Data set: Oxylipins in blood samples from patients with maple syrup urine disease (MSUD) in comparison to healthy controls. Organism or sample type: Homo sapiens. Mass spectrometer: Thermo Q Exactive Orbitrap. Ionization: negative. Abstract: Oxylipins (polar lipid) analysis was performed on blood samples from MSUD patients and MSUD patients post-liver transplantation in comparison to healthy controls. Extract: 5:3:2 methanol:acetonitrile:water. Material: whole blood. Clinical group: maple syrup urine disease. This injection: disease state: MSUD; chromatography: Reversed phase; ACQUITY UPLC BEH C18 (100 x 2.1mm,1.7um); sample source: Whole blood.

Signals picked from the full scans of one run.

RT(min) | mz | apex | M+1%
1.78 | 606.188 | 1.7e5 | -
1.78 | 199.882 | 9.2e4 | -
1.78 | 189.854 | 8.7e4 | -
1.78 | 338.067 | 7.2e4 | -
1.78 | 260.916 | 7.1e4 | -
1.78 | 104.952 | 7.1e4 | -
1.78 | 154.894 | 1.0e5 | -
1.78 | 135.030 | 8.7e4 | -
1.78 | 139.061 | 7.7e4 | -
1.79 | 458.161 | 1.2e5 | -
1.79 | 119.060 | 1.2e5 | -
1.79 | 191.082 | 8.5e4 | -
1.79 | 258.136 | 6.1e4 | -
1.80 | 164.065 | 6.9e4 | -
1.80 | 207.931 | 5.8e4 | -
1.80 | 190.882 | 5.5e4 | -
1.81 | 456.143 | 5.9e5 | 21
1.81 | 532.126 | 1.8e5 | -
1.81 | 274.131 | 8.6e4 | -
1.81 | 317.863 | 8.2e4 | -
1.81 | 126.066 | 7.5e4 | -
1.81 | 115.050 | 6.3e4 | -
1.81 | 183.066 | 6.1e4 | -
1.81 | 233.078 | 5.7e4 | -
1.81 | 150.074 | 5.7e4 | -
1.81 | 159.067 | 4.4e5 | -
1.81 | 202.073 | 1.4e5 | -
1.81 | 103.013 | 9.1e4 | -
1.81 | 518.113 | 8.3e4 | -
1.81 | 231.088 | 8.2e4 | -
1.81 | 133.059 | 8.2e4 | -
1.81 | 184.062 | 6.9e4 | -
1.82 | 160.051 | 2.4e5 | -
1.82 | 245.104 | 1.1e5 | -
1.82 | 126.074 | 6.4e4 | -
1.82 | 217.109 | 3.7e5 | -
1.82 | 171.067 | 3.2e5 | -
1.82 | 187.062 | 1.9e5 | -
1.82 | 230.104 | 1.1e5 | -
1.82 | 162.077 | 1.0e5 | -
1.82 | 259.120 | 9.4e4 | -
1.82 | 188.856 | 7.4e4 | -
1.82 | 188.057 | 6.7e4 | -
1.82 | 159.938 | 6.4e4 | -
1.82 | 193.883 | 6.3e4 | -
1.82 | 212.094 | 6.1e4 | -
1.82 | 173.056 | 6.0e4 | -
1.83 | 133.051 | 3.7e5 | -
1.83 | 157.051 | 2.9e5 | -
1.83 | 186.078 | 1.9e5 | -
1.83 | 148.918 | 1.5e5 | -
1.83 | 172.062 | 1.3e5 | -
1.83 | 261.914 | 9.2e4 | -
1.84 | 146.071 | 2.3e5 | -
1.84 | 194.923 | 1.1e5 | -
1.84 | 280.976 | 7.1e4 | -
1.84 | 107.043 | 4.7e5 | -
1.84 | 135.066 | 1.3e5 | -
1.84 | 144.922 | 1.0e5 | -
1.84 | 118.965 | 8.8e4 | -
1.84 | 235.926 | 7.3e4 | -
1.84 | 275.152 | 6.2e4 | -
1.85 | 147.067 | 3.7e5 | -
1.85 | 236.093 | 1.5e5 | -
1.85 | 161.082 | 1.3e5 | -
1.85 | 225.089 | 6.1e4 | -
1.85 | 375.120 | 4.3e5 | 19
1.85 | 229.109 | 1.9e5 | -
1.85 | 244.120 | 1.0e5 | -
1.85 | 200.093 | 8.7e4 | -
1.85 | 256.120 | 7.8e4 | -
1.85 | 475.186 | 7.6e4 | -
1.86 | 317.114 | 4.3e5 | 20
1.86 | 198.078 | 1.0e5 | -
1.86 | 273.125 | 9.9e4 | -
1.86 | 432.181 | 1.2e5 | -
1.87 | 149.936 | 4.7e5 | -
1.87 | 135.030 | 6.4e4 | -
1.88 | 518.218 | 5.7e5 | 28
1.88 | 387.121 | 1.8e5 | -
1.88 | 540.201 | 8.3e4 | -
1.88 | 223.097 | 8.1e4 | -
1.88 | 208.983 | 6.0e4 | -
1.89 | 377.136 | 3.2e5 | -
1.89 | 166.050 | 1.1e5 | -
1.89 | 210.040 | 9.2e4 | -
1.89 | 133.013 | 7.3e4 | -
1.89 | 219.124 | 2.2e5 | -
1.89 | 490.187 | 1.8e5 | -
1.89 | 171.027 | 6.1e4 | -
1.90 | 562.208 | 8.4e4 | -
1.90 | 296.078 | 5.9e4 | -
1.90 | 442.166 | 2.8e5 | -
1.90 | 708.220 | 1.2e5 | -
1.90 | 544.197 | 9.4e4 | -
1.90 | 429.142 | 8.2e4 | -
1.90 | 162.055 | 7.8e4 | -
1.90 | 472.176 | 6.7e4 | -
1.90 | 197.042 | 5.5e4 | -
1.91 | 157.011 | 3.7e5 | -
